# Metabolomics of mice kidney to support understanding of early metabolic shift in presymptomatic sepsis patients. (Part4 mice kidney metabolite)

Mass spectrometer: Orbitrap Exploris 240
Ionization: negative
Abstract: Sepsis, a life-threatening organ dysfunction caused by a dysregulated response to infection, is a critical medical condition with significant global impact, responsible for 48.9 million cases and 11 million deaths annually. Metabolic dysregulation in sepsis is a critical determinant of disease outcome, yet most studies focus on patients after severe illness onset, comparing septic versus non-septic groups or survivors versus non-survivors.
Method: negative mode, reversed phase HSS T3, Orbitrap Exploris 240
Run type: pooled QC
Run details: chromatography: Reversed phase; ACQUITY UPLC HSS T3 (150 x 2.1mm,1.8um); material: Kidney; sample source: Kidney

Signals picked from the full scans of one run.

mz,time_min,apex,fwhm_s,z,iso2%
133.906,0.11,6.4e4,4,-,-
221.842,0.12,1.3e5,16,-,-
219.845,0.13,1.9e5,15,-,-
201.889,0.13,1.8e5,15,-,-
161.850,0.15,2.2e5,12,-,-
195.811,0.15,1.0e5,11,-,-
255.822,0.15,6.2e4,12,-,-
228.846,0.15,6.0e4,14,-,-
224.895,0.15,5.9e4,14,-,-
163.847,0.16,2.1e5,12,-,-
209.834,0.16,1.6e5,12,-,-
197.808,0.16,1.3e5,10,-,-
203.886,0.16,1.2e5,14,-,-
148.879,0.16,9.3e4,13,-,-
199.805,0.16,6.3e4,11,-,-
123.878,0.17,8.2e4,14,-,-
134.988,0.18,2.2e5,11,-,-
213.915,0.18,1.7e5,14,-,-
213.873,0.18,8.7e4,13,-,-
167.928,0.19,2.5e5,17,-,-
169.925,0.21,8.9e4,18,-,-
165.844,0.21,6.7e4,13,-,-
234.924,0.21,6.1e4,12,-,-
123.902,0.23,1.5e5,10,-,-
187.874,0.24,1.6e5,12,-,-
219.863,0.24,1.6e5,14,-,-
129.867,0.24,1.3e5,15,-,-
238.875,0.24,8.1e4,13,-,-
226.900,0.24,6.3e4,13,-,-
199.936,0.26,6.3e4,36,-,-
150.983,0.28,7.0e4,27,-,-
656.715,0.29,2.4e5,11,1,16
134.988,0.29,2.2e5,21,-,-
463.794,0.29,1.1e5,47,-,-
274.859,0.29,9.1e4,49,-,-
232.931,0.29,7.4e4,12,-,-
496.790,0.29,6.9e4,17,-,-
511.792,0.30,2.4e5,14,1,9
348.859,0.30,2.2e5,49,-,-
611.717,0.30,1.1e5,9,1,22
